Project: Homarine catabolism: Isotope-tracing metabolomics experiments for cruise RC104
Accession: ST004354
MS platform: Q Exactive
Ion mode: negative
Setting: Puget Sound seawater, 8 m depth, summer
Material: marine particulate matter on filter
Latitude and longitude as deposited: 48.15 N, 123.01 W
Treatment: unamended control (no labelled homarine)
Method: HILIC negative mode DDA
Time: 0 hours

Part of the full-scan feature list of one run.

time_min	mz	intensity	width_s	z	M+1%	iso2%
20.69	254.913	1.6e4	32	-	-	-
20.69	252.914	1.5e4	12	-	-	-
20.69	143.045	1.3e4	12	-	-	-
20.71	141.000	6.6e4	28	-	-	-
20.71	212.017	3.1e4	52	-	-	-
20.71	217.072	2.0e4	22	-	-	-
20.71	219.088	1.7e4	10	-	-	-
20.71	82.048	1.5e4	38	-	-	-
20.71	298.903	1.3e4	16	-	-	-
20.71	207.088	1.2e4	46	-	-	-
20.71	199.062	1.2e4	17	-	-	-
20.71	206.162	1.2e4	16	-	-	-
20.74	102.055	5.0e4	339	-	-	-
20.74	262.901	1.7e4	51	-	-	-
20.74	224.935	1.6e4	29	-	-	-
20.74	184.007	1.6e4	26	-	-	-
20.76	61.000	8.2e4	12	-	-	-
20.76	101.034	5.3e4	34	-	-	-
20.76	121.028	3.5e4	13	-	-	-
20.78	105.935	2.1e4	21	-	-	-
20.78	293.176	1.3e4	28	-	-	-
20.81	199.956	1.7e4	64	-	-	-
20.81	106.048	1.6e4	18	-	-	-
20.83	91.021	6.5e4	254	-	-	-
20.83	189.041	1.8e4	36	-	-	-
20.83	93.027	1.6e4	13	-	-	-
20.83	139.061	1.4e4	10	-	-	-
20.83	275.891	1.4e4	7	-	-	-
20.85	61.036	3.6e4	23	-	-	-
20.85	212.131	3.2e4	31	-	-	-
20.85	144.974	3.0e4	57	-	-	-
20.85	203.928	2.7e4	46	-	-	-
20.85	230.104	1.7e4	68	-	-	-
20.85	229.915	1.6e4	10	-	-	-
20.85	236.914	1.3e4	16	-	-	-
20.85	212.876	1.2e4	12	-	-	-
20.87	61.036	1.7e4	12	-	-	-
20.87	248.965	1.6e4	204	-	-	-
20.87	165.018	1.6e4	17	-	-	-
20.87	218.068	1.5e4	26	-	-	-
20.87	127.014	1.3e4	17	-	-	-
20.89	116.019	1.3e4	15	-	-	-
20.89	192.975	1.2e4	13	-	-	-
20.89	158.016	1.2e4	19	-	-	-
20.91	61.115	7.8e4	17	-	-	-
20.91	61.017	4.4e4	22	-	-	-
20.91	94.993	1.5e4	13	-	-	-
20.91	199.073	1.4e4	12	-	-	-
20.91	112.998	1.3e4	10	-	-	-
20.91	61.006	1.3e4	10	-	-	-
20.91	194.056	1.2e4	13	-	-	-
20.93	199.938	1.8e4	29	-	-	-
20.96	258.944	2.6e4	52	-	-	-
20.96	246.929	1.8e4	42	-	-	-
20.96	314.881	1.5e4	49	-	-	-
20.96	143.045	1.3e4	10	-	-	-
20.98	280.905	3.0e4	101	-	-	-
20.98	108.044	2.1e4	75	-	-	-
20.98	192.963	1.9e4	42	-	-	-
20.98	232.083	1.2e4	13	-	-	-
21.00	288.958	1.8e4	34	-	-	-
21.00	243.100	1.4e4	13	-	-	-
21.00	229.084	1.3e4	17	-	-	-
21.02	61.017	6.0e4	18	-	-	-
21.02	117.091	1.6e4	18	-	-	-
21.02	212.236	1.5e4	33	-	-	-
21.02	232.964	1.5e4	24	-	-	-
21.04	266.920	1.6e4	10	-	-	-
21.04	275.907	1.3e4	18	-	-	-
21.04	61.027	1.3e4	10	-	-	-
21.06	211.912	2.2e4	59	-	-	-
21.06	61.036	2.1e4	7	-	-	-
21.06	157.011	1.7e4	31	-	-	-
21.06	164.065	1.3e4	67	-	-	-
21.06	71.012	1.2e4	16	-	-	-
21.09	61.003	1.4e4	45	-	-	-
21.09	106.047	1.2e4	12	-	-	-
21.10	118.008	3.6e4	140	-	-	-
21.10	222.914	2.5e4	148	-	-	-
21.13	211.279	3.7e4	20	-	-	-
21.13	296.897	2.0e4	9	-	-	-
21.13	169.051	1.8e4	21	-	-	-
21.13	220.083	1.5e4	8	-	-	-
21.15	171.138	2.1e4	66	-	-	-
21.15	194.969	1.6e4	14	-	-	-
21.15	181.958	1.3e4	32	-	-	-
21.15	211.066	1.3e4	19	-	-	-
21.18	141.000	6.1e4	33	-	-	-
21.18	275.409	2.0e4	9	-	-	-
21.18	239.949	1.5e4	56	-	-	-
21.18	61.004	1.4e4	17	-	-	-
21.18	61.009	1.4e4	21	-	-	-
21.18	218.104	1.2e4	13	-	-	-
21.18	92.966	1.2e4	17	-	-	-
21.20	88.003	1.4e4	46	-	-	-
21.20	243.100	1.2e4	12	-	-	-
21.22	61.014	2.1e4	66	-	-	-
21.22	265.910	2.0e4	14	-	-	-
21.22	192.077	1.8e4	30	-	-	-
21.22	106.047	1.4e4	16	-	-	-
21.22	114.055	1.3e4	28	-	-	-
21.22	206.162	1.2e4	16	-	-	-
21.24	61.115	8.8e4	7	-	-	-
21.24	212.054	8.6e4	29	-	-	-
21.24	211.279	4.8e4	6	-	-	-
21.24	212.874	4.6e4	9	-	-	-
21.24	115.014	2.2e4	7	-	-	-
21.24	170.046	1.7e4	27	-	-	-
21.24	298.903	1.3e4	23	-	-	-
21.24	135.034	1.3e4	9	-	-	-
21.24	188.093	1.3e4	20	-	-	-
21.24	82.048	1.2e4	44	-	-	-
21.26	212.018	3.5e4	41	-	-	-
21.26	133.031	3.1e4	27	-	-	-
21.26	192.975	1.2e4	11	-	-	-
21.29	185.082	3.2e4	36	-	-	-
21.29	112.003	1.9e4	21	-	-	-
21.29	270.065	1.8e4	20	-	-	-
21.29	174.965	1.5e4	31	-	-	-
21.29	132.038	1.5e4	26	-	-	-
21.29	94.993	1.4e4	12	-	-	-
21.29	145.040	1.3e4	20	-	-	-
21.31	193.072	3.7e4	16	-	-	-
21.31	176.057	2.0e4	69	-	-	-
21.31	190.061	1.9e4	29	-	-	-
21.31	190.918	1.9e4	41	-	-	-
21.31	169.051	1.7e4	18	-	-	-
21.31	218.068	1.5e4	19	-	-	-
21.31	166.956	1.2e4	30	-	-	-
21.31	119.043	1.2e4	13	-	-	-
21.33	225.089	2.2e4	59	-	-	-
21.33	146.046	1.9e4	19	-	-	-
21.33	212.123	1.4e4	59	-	-	-
21.35	173.977	3.6e4	92	-	-	-
21.35	160.062	2.9e4	36	-	-	-
21.35	97.003	2.2e4	30	-	-	-
21.35	200.953	1.8e4	35	-	-	-
21.35	156.040	1.6e4	66	-	-	-
21.35	164.057	1.5e4	17	-	-	-
21.37	76.987	6.0e4	19	-	-	-
21.37	172.062	5.6e4	23	-	-	-
21.37	184.062	4.3e4	21	-	-	-
21.37	84.027	3.6e4	13	-	-	-
21.37	151.050	3.4e4	27	-	-	-
21.37	158.035	2.7e4	23	-	-	-
21.37	125.071	2.3e4	36	-	-	-
21.37	127.014	2.0e4	40	-	-	-
21.37	106.048	1.8e4	13	-	-	-
21.37	126.018	1.8e4	31	-	-	-
21.37	80.024	1.7e4	19	-	-	-
21.37	108.032	1.7e4	15	-	-	-
21.37	207.088	1.5e4	57	-	-	-
21.37	316.901	1.2e4	7	-	-	-
21.37	194.056	1.2e4	18	-	-	-
21.40	134.960	2.2e4	31	-	-	-
21.40	157.011	1.6e4	13	-	-	-
21.42	122.071	2.2e4	52	-	-	-
21.42	263.911	2.1e4	60	-	-	-
21.42	212.026	1.5e4	81	-	-	-
21.42	189.041	1.2e4	9	-	-	-
21.44	212.874	4.6e4	13	-	-	-
21.44	167.056	1.8e4	52	-	-	-
21.44	155.035	1.5e4	36	-	-	-
21.44	211.062	1.4e4	13	-	-	-
21.44	126.066	1.3e4	17	-	-	-
21.44	211.073	1.3e4	19	-	-	-
21.46	135.066	3.4e4	32	-	-	-
21.46	232.083	2.3e4	23	-	-	-
21.46	136.014	1.8e4	36	-	-	-
21.46	102.018	1.8e4	52	-	-	-
21.46	261.913	1.6e4	12	-	-	-
21.46	180.041	1.5e4	33	-	-	-
21.46	241.084	1.3e4	28	-	-	-
21.46	185.046	1.3e4	42	-	-	-
21.49	210.078	2.4e4	20	-	-	-
21.49	196.062	1.7e4	9	-	-	-
21.49	220.916	1.5e4	41	-	-	-
21.49	316.893	1.3e4	12	-	-	-
21.49	61.004	1.3e4	17	-	-	-
21.49	136.939	1.3e4	21	-	-	-
21.49	158.016	1.2e4	23	-	-	-
21.51	211.279	4.5e4	13	-	-	-
21.51	253.902	2.1e4	31	-	-	-
21.51	338.896	1.8e4	9	-	-	-
21.51	224.935	1.4e4	10	-	-	-
21.53	61.016	4.8e4	8	-	-	-
21.53	61.017	4.1e4	7	-	-	-
21.53	61.036	3.6e4	20	-	-	-
21.53	214.933	3.4e4	172	-	-	-
21.53	156.907	2.7e4	36	-	-	-
21.53	160.953	2.0e4	30	-	-	-
21.53	298.903	1.3e4	25	-	-	-
21.53	273.925	1.2e4	28	-	-	-
21.55	61.002	2.3e4	37	-	-	-
21.55	61.026	1.9e4	82	-	-	-
21.60	192.975	1.2e4	25	-	-	-
21.62	137.071	1.3e4	10	-	-	-
21.64	61.017	8.0e4	10	-	-	-
21.64	246.929	1.8e4	86	-	-	-
21.64	212.237	1.7e4	22	-	-	-
